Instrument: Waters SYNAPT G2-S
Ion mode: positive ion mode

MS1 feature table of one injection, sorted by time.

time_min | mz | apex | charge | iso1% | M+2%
0.09 | 138.0039 | 3.1e2 | - | - | -
0.10 | 322.9068 | 1.6e2 | - | - | -
0.10 | 170.9336 | 8.2e1 | - | - | -
0.11 | 214.9423 | 2.0e2 | - | - | -
0.11 | 196.9330 | 1.3e2 | - | - | -
0.12 | 99.9806 | 2.8e2 | - | - | -
0.12 | 177.1466 | 2.2e2 | - | - | -
0.12 | 246.8934 | 2.0e2 | - | - | -
0.12 | 179.0829 | 9.1e1 | - | - | -
0.12 | 282.8846 | 7.9e1 | - | - | -
0.12 | 74.1054 | 5.4e1 | - | - | -
0.13 | 193.9411 | 2.9e2 | - | - | -
0.14 | 141.9998 | 1.5e2 | - | - | -
0.14 | 269.9422 | 1.4e2 | - | - | -
0.14 | 104.0210 | 1.2e2 | - | - | -
0.14 | 121.9853 | 9.2e1 | - | - | -
0.15 | 149.0402 | 2.3e2 | - | - | -
0.15 | 187.1481 | 1.3e2 | - | - | -
0.15 | 409.8537 | 7.6e1 | - | - | -
0.15 | 177.9781 | 1.3e2 | - | - | -
0.15 | 310.8823 | 1.1e2 | - | - | -
0.15 | 197.9391 | 1.1e2 | - | - | -
0.16 | 139.9791 | 2.6e2 | - | - | -
0.16 | 335.8932 | 1.5e2 | - | - | -
0.16 | 142.9755 | 1.4e2 | - | - | -
0.16 | 263.8957 | 1.3e2 | - | - | -
0.17 | 413.3148 | 4.3e2 | - | - | -
0.17 | 219.9220 | 1.4e2 | - | - | -
0.17 | 196.9384 | 1.4e2 | - | - | -
0.17 | 275.9092 | 1.1e2 | - | - | -
0.18 | 220.9006 | 1.4e2 | - | - | -
0.18 | 295.8729 | 1.3e2 | - | - | -
0.18 | 312.8752 | 1.0e2 | - | - | -
0.19 | 139.9986 | 1.5e2 | - | - | -
0.19 | 191.9416 | 1.2e2 | - | - | -
0.20 | 357.8828 | 1.8e2 | - | - | -
0.20 | 197.9271 | 1.5e2 | - | - | -
0.20 | 398.8182 | 1.4e2 | - | - | -
0.20 | 210.9555 | 1.4e2 | - | - | -
0.20 | 414.3163 | 1.4e2 | - | - | -
0.20 | 93.9854 | 1.2e2 | - | - | -
0.21 | 178.1425 | 1.6e2 | - | - | -
0.21 | 194.9761 | 1.6e2 | - | - | -
0.21 | 219.9624 | 1.4e2 | - | - | -
0.21 | 210.0032 | 6.8e1 | - | - | -
0.21 | 230.9164 | 3.6e2 | - | - | -
0.21 | 114.9750 | 1.7e2 | - | - | -
0.21 | 411.8037 | 1.5e2 | - | - | -
0.21 | 239.9140 | 1.0e2 | - | - | -
0.22 | 218.8926 | 2.0e2 | - | - | -
0.22 | 323.8696 | 1.4e2 | - | - | -
0.22 | 214.9442 | 1.2e2 | - | - | -
0.23 | 158.9763 | 2.6e2 | - | - | -
0.23 | 197.9235 | 2.3e2 | - | - | -
0.23 | 236.8729 | 2.2e2 | - | - | -
0.23 | 168.9731 | 1.9e2 | - | - | -
0.23 | 360.8688 | 7.3e1 | - | - | -
0.24 | 178.9298 | 1.8e2 | - | - | -
0.24 | 328.9140 | 1.5e2 | - | - | -
0.24 | 113.9528 | 7.8e1 | - | - | -
0.24 | 255.8996 | 7.2e1 | - | - | -
0.25 | 191.9615 | 5.5e2 | - | - | -
0.25 | 199.2041 | 2.2e2 | - | - | -
0.25 | 295.8724 | 2.0e2 | - | - | -
0.25 | 214.9190 | 9.2e1 | - | - | -
0.26 | 217.8851 | 3.7e2 | - | - | -
0.26 | 413.3107 | 3.3e2 | - | - | -
0.26 | 184.9048 | 3.0e2 | - | - | -
0.26 | 263.8931 | 1.8e2 | - | - | -
0.26 | 347.8586 | 8.3e1 | - | - | -
0.26 | 196.9344 | 3.1e2 | - | - | -
0.26 | 202.9168 | 1.7e2 | - | - | -
0.26 | 101.9763 | 1.4e2 | - | - | -
0.27 | 141.9993 | 2.2e2 | - | - | -
0.27 | 370.8566 | 1.2e2 | - | - | -
0.27 | 219.0813 | 1.1e2 | - | - | -
0.27 | 256.9195 | 9.6e1 | - | - | -
0.27 | 197.9189 | 8.3e1 | - | - | -
0.28 | 208.9675 | 4.1e2 | - | - | -
0.28 | 175.9394 | 2.1e2 | - | - | -
0.28 | 118.9343 | 1.3e2 | - | - | -
0.28 | 269.9426 | 1.3e2 | - | - | -
0.29 | 177.9686 | 3.5e2 | - | - | -
0.29 | 246.8894 | 2.6e2 | - | - | -
0.29 | 138.0048 | 1.9e2 | - | - | -
0.29 | 192.9536 | 1.8e2 | - | - | -
0.29 | 234.8953 | 8.3e1 | - | - | -
0.30 | 140.0846 | 2.9e2 | - | - | -
0.30 | 188.9588 | 1.4e2 | - | - | -
0.30 | 317.0850 | 1.3e2 | - | - | -
0.30 | 98.9844 | 1.2e2 | - | - | -
0.30 | 270.9318 | 1.2e2 | - | - | -
0.30 | 322.9055 | 1.0e2 | - | - | -
0.30 | 201.9788 | 1.0e2 | - | - | -
0.30 | 253.8840 | 9.5e1 | - | - | -
0.31 | 167.9361 | 5.3e2 | - | - | -
0.31 | 140.0039 | 2.6e2 | - | - | -
0.31 | 116.9896 | 1.3e2 | - | - | -
0.31 | 197.9312 | 1.1e2 | - | - | -
0.31 | 411.8009 | 8.7e1 | - | - | -
0.31 | 247.9130 | 8.3e1 | - | - | -
0.31 | 137.9819 | 7.9e1 | - | - | -
0.32 | 275.9207 | 3.3e2 | - | - | -
0.32 | 234.8894 | 2.7e2 | - | - | -
0.32 | 173.0984 | 1.5e2 | - | - | -
0.32 | 280.9002 | 1.3e2 | - | - | -
0.32 | 236.8827 | 1.2e2 | - | - | -
0.32 | 197.9379 | 1.2e2 | - | - | -
0.32 | 179.9378 | 6.7e1 | - | - | -
0.33 | 214.9412 | 2.4e2 | - | - | -
0.33 | 115.9776 | 2.2e2 | - | - | -
0.33 | 273.9210 | 1.5e2 | - | - | -
0.33 | 278.8641 | 1.4e2 | - | - | -
0.33 | 186.9211 | 1.1e2 | - | - | -
0.34 | 296.9396 | 2.4e2 | - | - | -
0.34 | 133.9273 | 1.5e2 | - | - | -
0.34 | 138.9666 | 1.3e2 | - | - | -
0.34 | 290.8910 | 1.2e2 | - | - | -
0.35 | 138.0024 | 4.1e2 | - | - | -
0.35 | 193.9412 | 2.3e2 | - | - | -
0.35 | 96.9828 | 1.3e2 | - | - | -
0.35 | 177.1454 | 1.2e2 | - | - | -
0.35 | 189.8876 | 7.3e1 | - | - | -
0.36 | 429.2895 | 2.4e2 | - | - | -
0.36 | 97.0396 | 2.0e2 | - | - | -
0.36 | 220.8998 | 1.4e2 | - | - | -
0.37 | 149.9236 | 2.8e2 | - | - | -
0.37 | 328.9160 | 1.8e2 | - | - | -
0.37 | 71.9376 | 1.7e2 | - | - | -
0.37 | 197.9223 | 1.6e2 | - | - | -
0.37 | 168.9741 | 1.4e2 | - | - | -
0.37 | 170.1156 | 1.2e2 | - | - | -
0.37 | 251.9351 | 1.0e2 | - | - | -
0.37 | 149.9443 | 9.0e1 | - | - | -
0.37 | 110.9735 | 7.7e1 | - | - | -
0.38 | 236.9663 | 3.4e2 | - | - | -
0.38 | 255.9068 | 1.9e2 | - | - | -
0.38 | 210.0048 | 1.1e2 | - | - | -
0.38 | 114.9835 | 8.7e1 | - | - | -
0.39 | 275.9181 | 2.5e2 | - | - | -
0.39 | 229.8866 | 1.3e2 | - | - | -
0.39 | 177.9213 | 1.2e2 | - | - | -
0.39 | 149.0423 | 1.2e2 | - | - | -
0.39 | 213.9116 | 3.3e2 | - | - | -
0.39 | 309.9723 | 2.0e2 | - | - | -
0.39 | 192.9573 | 1.6e2 | - | - | -
0.39 | 104.0205 | 1.6e2 | - | - | -
0.39 | 293.8760 | 1.4e2 | - | - | -
0.39 | 102.0252 | 1.0e2 | - | - | -
0.40 | 223.9327 | 4.4e2 | - | - | -
0.40 | 172.8811 | 2.2e2 | - | - | -
0.40 | 187.1468 | 1.6e2 | - | - | -
0.40 | 293.8809 | 1.5e2 | - | - | -
0.41 | 295.8710 | 1.7e2 | - | - | -
0.41 | 99.9806 | 1.6e2 | - | - | -
0.41 | 357.8825 | 1.4e2 | - | - | -
0.42 | 241.9111 | 4.4e2 | - | - | -
0.42 | 275.9215 | 2.9e2 | - | - | -
0.42 | 173.8886 | 1.8e2 | - | - | -
0.42 | 124.9701 | 1.6e2 | - | - | -
0.42 | 140.9757 | 1.1e2 | - | - | -
0.43 | 246.8932 | 2.1e2 | - | - | -
0.43 | 173.9505 | 1.5e2 | - | - | -
0.43 | 398.8155 | 1.3e2 | - | - | -
0.43 | 98.9823 | 1.1e2 | - | - | -
0.44 | 280.1284 | 5.2e2 | - | - | -
0.44 | 279.8959 | 2.7e2 | - | - | -
0.44 | 208.9686 | 2.4e2 | - | - | -
0.44 | 186.9192 | 9.1e1 | - | - | -
0.44 | 157.9145 | 8.2e1 | - | - | -
0.45 | 158.9794 | 4.3e2 | - | - | -
0.45 | 247.9198 | 2.8e2 | - | - | -
0.45 | 217.8858 | 2.5e2 | - | - | -
0.45 | 213.9486 | 1.3e2 | - | - | -
0.45 | 177.1472 | 1.3e2 | - | - | -
0.45 | 116.9889 | 1.2e2 | - | - | -
0.46 | 171.1679 | 2.8e2 | - | - | -
0.50 | 137.9854 | 1.9e2 | - | - | -
0.50 | 328.8726 | 8.0e1 | - | - | -
0.50 | 270.8843 | 7.1e1 | - | - | -
0.50 | 241.8812 | 3.6e2 | - | - | -
0.50 | 246.8598 | 2.5e2 | - | - | -
0.50 | 281.8431 | 2.2e2 | - | - | -
0.50 | 173.9285 | 1.5e2 | - | - | -
0.52 | 193.9281 | 4.8e2 | - | - | -
0.52 | 149.9055 | 4.0e2 | - | - | -
0.52 | 173.0768 | 2.2e2 | - | - | -
0.52 | 138.9503 | 1.9e2 | - | - | -
0.52 | 196.9099 | 1.9e2 | - | - | -
0.52 | 250.8998 | 1.3e2 | - | - | -
0.52 | 133.9103 | 9.8e1 | - | - | -
0.52 | 72.9366 | 4.9e2 | - | - | -
0.52 | 98.9607 | 4.1e2 | - | - | -
0.52 | 230.8877 | 2.9e2 | - | - | -
0.52 | 192.9403 | 2.1e2 | - | - | -
0.52 | 138.9630 | 2.1e2 | - | - | -
0.52 | 200.8555 | 1.1e2 | - | - | -
0.53 | 236.8472 | 2.4e2 | - | - | -
0.53 | 270.8875 | 1.7e2 | - | - | -
0.53 | 181.9862 | 1.3e2 | - | - | -
0.53 | 178.9077 | 1.2e2 | - | - | -
0.53 | 309.9336 | 1.0e2 | - | - | -
0.54 | 191.9390 | 4.9e2 | - | - | -
0.54 | 201.8855 | 4.6e2 | - | - | -
0.54 | 167.9154 | 4.6e2 | - | - | -
0.54 | 149.0221 | 2.2e2 | - | - | -
0.54 | 150.9126 | 2.1e2 | - | - | -
0.54 | 175.9185 | 1.7e2 | - | - | -
0.55 | 268.9077 | 4.7e2 | - | - | -
0.55 | 208.9422 | 3.6e2 | - | - | -
0.55 | 171.1480 | 2.1e2 | - | - | -
0.55 | 296.9030 | 2.0e2 | - | - | -
0.55 | 202.8933 | 1.9e2 | - | - | -
0.55 | 134.9409 | 1.9e2 | - | - | -
0.55 | 303.8823 | 1.0e2 | - | - | -
0.55 | 117.9338 | 2.8e2 | - | - | -
0.55 | 158.9598 | 2.3e2 | - | - | -
0.55 | 214.9159 | 2.1e2 | - | - | -
0.55 | 262.8558 | 1.9e2 | - | - | -
0.55 | 140.0665 | 1.8e2 | - | - | -
0.55 | 218.8659 | 1.3e2 | - | - | -
0.55 | 143.9575 | 9.8e1 | - | - | -
0.55 | 89.0703 | 9.6e1 | - | - | -
0.55 | 293.8516 | 9.4e1 | - | - | -
0.55 | 170.0950 | 8.2e1 | - | - | -
0.56 | 156.0407 | 3.9e2 | - | - | -
0.56 | 166.9574 | 3.0e2 | - | - | -
0.56 | 275.8857 | 2.5e2 | - | - | -
0.56 | 429.2346 | 2.5e2 | - | - | -
0.56 | 193.9181 | 2.4e2 | - | - | -
0.56 | 137.9631 | 1.9e2 | - | - | -
0.56 | 111.9680 | 1.8e2 | - | - | -
0.56 | 323.8284 | 1.6e2 | - | - | -
0.56 | 178.1214 | 1.6e2 | - | - | -
0.56 | 97.0272 | 1.3e2 | - | - | -
0.56 | 95.9726 | 1.2e2 | - | - | -
0.56 | 290.8549 | 1.1e2 | - | - | -
0.56 | 219.0559 | 1.1e2 | - | - | -
0.57 | 223.9049 | 3.0e2 | - | - | -
0.57 | 307.8601 | 1.7e2 | - | - | -
0.58 | 136.9207 | 7.2e2 | - | - | -
0.58 | 130.9656 | 5.2e2 | - | - | -
0.58 | 151.9215 | 4.8e2 | - | - | -
0.58 | 218.9263 | 4.6e2 | - | - | -
0.58 | 177.9471 | 2.8e2 | - | - | -
0.58 | 191.9320 | 2.3e2 | - | - | -
0.58 | 172.8606 | 1.8e2 | - | - | -
0.58 | 114.9668 | 1.7e2 | - | - | -
0.58 | 115.9633 | 1.4e2 | - | - | -
0.59 | 136.9302 | 3.8e2 | - | - | -
0.59 | 116.9747 | 1.7e2 | - | - | -
0.60 | 146.1642 | 4.3e2 | - | - | -
0.60 | 258.8840 | 3.9e2 | - | - | -
0.60 | 196.9098 | 1.6e2 | - | - | -
0.60 | 279.8608 | 1.5e2 | - | - | -
0.60 | 293.8401 | 1.4e2 | - | - | -
0.60 | 101.9638 | 7.6e1 | - | - | -
0.61 | 141.9577 | 7.3e2 | - | - | -
0.61 | 100.9561 | 3.0e2 | - | - | -
0.61 | 210.0818 | 2.5e2 | - | - | -
0.61 | 194.1161 | 2.4e2 | - | - | -
0.61 | 72.0802 | 2.0e2 | - | - | -
0.61 | 100.9318 | 1.8e2 | - | - | -
0.62 | 89.9393 | 7.2e2 | - | - | -
0.62 | 129.1380 | 6.2e2 | - | - | -
0.62 | 208.0859 | 4.3e2 | - | - | -
0.62 | 246.8598 | 2.6e2 | - | - | -
0.62 | 139.9868 | 2.5e2 | - | - | -
0.63 | 112.1108 | 6.9e2 | - | - | -
0.63 | 161.9788 | 5.3e2 | - | - | -
0.63 | 120.9530 | 2.4e2 | - | - | -
0.64 | 209.9329 | 5.8e2 | - | - | -
0.64 | 226.9346 | 3.6e2 | - | - | -
0.64 | 84.0105 | 3.0e2 | - | - | -
0.66 | 368.8704 | 7.1e2 | - | - | -
0.66 | 98.9766 | 6.3e2 | - | - | -
0.66 | 70.9796 | 5.9e2 | - | - | -
0.66 | 170.9209 | 5.4e2 | - | - | -
0.66 | 67.0192 | 3.0e2 | - | - | -
0.66 | 255.9362 | 2.8e2 | - | - | -
0.66 | 231.9386 | 1.6e2 | - | - | -
0.78 | 176.0907 | 4.1e2 | - | - | -
0.80 | 280.9924 | 6.8e2 | - | - | -
0.82 | 233.9797 | 7.6e2 | - | - | -
0.82 | 396.0312 | 4.4e2 | - | - | -
0.82 | 215.9694 | 4.3e2 | - | - | -
0.82 | 197.9593 | 4.2e2 | - | - | -
0.82 | 110.9740 | 2.2e2 | - | - | -
0.85 | 146.0219 | 5.4e2 | - | - | -
0.85 | 98.9751 | 3.9e2 | - | - | -
0.85 | 154.9653 | 3.7e2 | - | - | -
0.85 | 143.0178 | 3.6e2 | - | - | -
0.85 | 72.9371 | 2.8e2 | - | - | -
0.85 | 97.0278 | 1.9e2 | - | - | -
0.87 | 127.0382 | 6.0e2 | - | - | -
0.87 | 110.0091 | 3.2e2 | - | - | -
0.89 | 263.0140 | 6.5e2 | - | - | -
0.89 | 109.0273 | 3.8e2 | - | - | -
0.89 | 84.0802 | 2.9e2 | - | - | -
0.94 | 194.1165 | 6.7e2 | - | - | -
0.94 | 212.8500 | 5.1e2 | - | - | -
0.94 | 335.0725 | 4.8e2 | - | - | -
0.94 | 370.8386 | 1.5e2 | - | - | -
0.94 | 238.9625 | 1.2e2 | - | - | -
0.95 | 156.0753 | 6.1e2 | - | - | -
0.95 | 153.9104 | 4.5e2 | - | - | -
0.95 | 218.9282 | 4.0e2 | - | - | -
0.95 | 396.9565 | 3.4e2 | - | - | -
0.95 | 195.9291 | 3.1e2 | - | - | -
0.95 | 173.0191 | 3.0e2 | - | - | -
0.95 | 118.9193 | 2.7e2 | - | - | -
0.95 | 112.9993 | 2.2e2 | - | - | -
0.95 | 316.9036 | 2.0e2 | - | - | -
0.95 | 207.0025 | 1.9e2 | - | - | -
0.95 | 434.9141 | 1.6e2 | - | - | -
0.95 | 269.0368 | 1.3e2 | - | - | -
0.95 | 220.9185 | 1.1e2 | - | - | -
0.95 | 327.8493 | 9.5e1 | - | - | -
0.97 | 347.8453 | 7.7e2 | - | - | -
0.97 | 228.8966 | 4.0e2 | - | - | -
0.97 | 332.8826 | 3.4e2 | - | - | -
0.97 | 183.9199 | 2.2e2 | - | - | -
0.97 | 149.0220 | 1.8e2 | - | - | -
0.97 | 189.8668 | 1.8e2 | - | - | -
0.97 | 252.8797 | 1.7e2 | - | - | -
0.97 | 178.1216 | 1.4e2 | - | - | -
0.97 | 84.0433 | 1.0e2 | - | - | -
0.97 | 256.1278 | 9.2e1 | - | - | -
0.97 | 170.0962 | 5.7e1 | - | - | -
0.98 | 187.8706 | 3.5e2 | - | - | -
0.98 | 256.8874 | 2.5e2 | - | - | -
0.98 | 392.8165 | 2.1e2 | - | - | -
0.98 | 348.8546 | 1.8e2 | - | - | -
0.98 | 152.0694 | 1.5e2 | - | - | -
0.98 | 285.8488 | 1.1e2 | - | - | -
0.99 | 133.9263 | 3.2e2 | - | - | -
0.99 | 445.8256 | 2.0e2 | - | - | -
0.99 | 177.9556 | 2.0e2 | - | - | -
0.99 | 194.9353 | 1.8e2 | - | - | -
0.99 | 294.8431 | 1.3e2 | - | - | -
0.99 | 380.9790 | 8.8e1 | - | - | -
0.99 | 213.9313 | 7.0e1 | - | - | -
1.00 | 233.0253 | 5.7e2 | - | - | -
1.00 | 406.8769 | 2.3e2 | - | - | -
1.01 | 361.0518 | 4.3e2 | - | - | -
1.01 | 252.9390 | 4.0e2 | - | - | -
1.01 | 241.9248 | 3.7e2 | - | - | -
1.01 | 292.9307 | 3.5e2 | - | - | -
1.01 | 347.8486 | 3.0e2 | - | - | -
1.01 | 195.9205 | 3.0e2 | - | - | -
1.01 | 383.8903 | 2.4e2 | - | - | -
1.01 | 368.9259 | 2.4e2 | - | - | -
1.01 | 353.9837 | 1.4e2 | - | - | -
1.01 | 261.0343 | 9.2e1 | - | - | -
1.01 | 219.0557 | 8.1e1 | - | - | -
1.02 | 286.9218 | 5.5e2 | - | - | -
1.02 | 328.9750 | 3.5e2 | - | - | -
1.02 | 261.0550 | 2.7e2 | - | - | -
1.02 | 223.9149 | 2.7e2 | - | - | -
1.02 | 187.9748 | 2.6e2 | - | - | -
1.02 | 110.9749 | 1.9e2 | - | - | -
1.02 | 404.9703 | 1.7e2 | - | - | -
1.02 | 115.0858 | 1.6e2 | - | - | -
1.02 | 203.0020 | 1.3e2 | - | - | -
1.04 | 288.9836 | 6.5e2 | - | - | -
1.04 | 231.9649 | 5.8e2 | - | - | -
1.04 | 322.9670 | 3.9e2 | - | - | -
1.04 | 143.9493 | 3.8e2 | - | - | -
1.04 | 324.9686 | 3.4e2 | - | - | -
1.04 | 178.9915 | 3.4e2 | - | - | -
1.04 | 152.9026 | 2.1e2 | - | - | -
1.04 | 201.9559 | 2.1e2 | - | - | -
1.04 | 321.9570 | 1.6e2 | - | - | -
1.04 | 232.9726 | 1.5e2 | - | - | -
1.04 | 126.9470 | 1.5e2 | - | - | -
1.04 | 234.9308 | 1.4e2 | - | - | -
1.04 | 260.9666 | 1.4e2 | - | - | -
1.04 | 458.8901 | 1.3e2 | - | - | -
1.04 | 183.9670 | 1.3e2 | - | - | -
1.04 | 208.9526 | 1.2e2 | - | - | -
1.04 | 180.9003 | 1.0e2 | - | - | -
1.04 | 293.8543 | 1.0e2 | - | - | -
1.04 | 139.9798 | 7.3e1 | - | - | -
1.04 | 213.1568 | 5.0e1 | - | - | -
1.04 | 254.9727 | 4.6e2 | - | - | -
1.04 | 308.9047 | 4.1e2 | - | - | -
1.04 | 177.9104 | 3.5e2 | - | - | -
1.04 | 115.9552 | 2.3e2 | - | - | -
1.04 | 229.9704 | 1.9e2 | - | - | -
1.04 | 185.9594 | 1.3e2 | - | - | -
1.04 | 156.9814 | 1.0e2 | - | - | -
1.04 | 208.9664 | 9.7e1 | - | - | -
1.05 | 308.9014 | 2.6e2 | - | - | -
1.05 | 270.9718 | 2.6e2 | - | - | -
1.05 | 159.9804 | 1.7e2 | - | - | -
1.05 | 128.9845 | 1.7e2 | - | - | -
1.05 | 224.9463 | 1.1e2 | - | - | -
1.05 | 285.9246 | 9.1e1 | - | - | -
1.06 | 174.1433 | 1.6e2 | - | - | -
1.06 | 199.1772 | 1.6e2 | - | - | -
